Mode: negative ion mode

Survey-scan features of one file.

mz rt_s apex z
224.059 145 2.4e2 -
509.063 145 7.4e1 -
342.098 147 5.3e2 -
736.108 147 4.5e2 1
343.097 147 3.0e2 -
357.090 147 2.0e2 -
440.012 147 1.0e2 -
349.030 147 9.8e1 -
699.098 147 1.1e2 -
303.075 148 4.0e2 -
401.998 148 8.0e1 -
309.120 150 9.0e2 -
672.167 150 8.5e1 -
164.075 154 1.4e2 -
338.093 154 2.1e2 -
548.259 154 9.7e1 -
406.032 155 8.9e2 1
463.054 155 3.2e2 -
479.045 155 2.6e2 -
477.033 155 2.4e2 -
422.031 155 2.1e2 -
708.197 160 1.1e2 1
374.062 161 4.9e2 -
450.060 161 1.4e2 -
727.205 164 9.3e1 1
380.161 164 8.8e1 -
138.059 166 7.9e1 1
504.091 168 1.3e2 -
480.090 172 1.6e3 -
481.099 172 2.9e2 -
577.009 172 2.9e2 1
414.094 172 1.8e2 -
1010.115 172 9.8e1 1
353.107 173 1.4e2 -
372.047 173 1.0e2 -
727.197 178 4.9e2 1
387.067 179 7.6e2 -
388.064 179 5.9e2 1
436.046 188 6.7e2 1
422.051 188 4.3e2 1
421.055 188 4.1e2 -
508.103 189 9.9e2 1
421.059 189 3.7e2 -
323.134 190 1.4e3 -
700.193 190 1.7e2 -
377.061 190 7.7e1 -
654.160 191 1.1e2 -
285.066 193 3.3e2 -
371.103 193 2.2e2 -
203.087 193 9.8e1 -
137.016 194 7.9e1 -
514.158 197 1.1e2 -
551.182 198 1.1e2 -
492.633 203 2.7e3 -
1040.136 203 3.0e2 1
1533.256 203 2.4e2 1
1007.210 203 2.4e2 1
642.991 203 8.4e1 1
1011.183 203 8.2e1 -
494.103 203 4.6e3 1
492.438 203 2.3e3 -
985.224 203 2.0e3 1
428.111 203 9.6e2 1
1038.138 203 7.1e2 -
496.121 203 3.2e2 -
592.034 203 1.2e2 -
493.510 203 8.6e1 -
1036.149 203 8.0e1 -
572.071 204 4.9e2 1
940.176 204 7.8e2 -
993.089 204 2.9e2 1
942.175 204 2.3e2 -
1486.204 204 1.3e2 -
1488.218 204 1.2e2 -
964.143 204 1.1e2 -
248.853 204 8.1e1 -
290.994 204 8.1e1 -
448.060 205 2.1e3 -
449.052 205 1.5e3 1
388.080 205 5.1e2 1
447.566 205 3.5e2 -
479.055 205 2.5e2 -
815.166 205 1.9e2 -
447.695 205 1.4e2 -
463.059 205 1.2e2 -
527.026 205 8.9e1 -
948.039 205 1.3e2 -
917.105 205 7.8e1 -
223.065 207 4.9e2 -
417.110 207 3.7e2 -
388.080 212 5.2e2 1
624.150 213 3.3e2 1
755.210 214 2.2e2 1
609.153 216 1.7e2 1
508.105 222 5.7e2 1
408.100 223 1.3e2 -
739.213 225 6.1e3 1
839.141 225 2.3e2 1
792.127 225 1.4e2 1
837.179 225 1.2e2 -
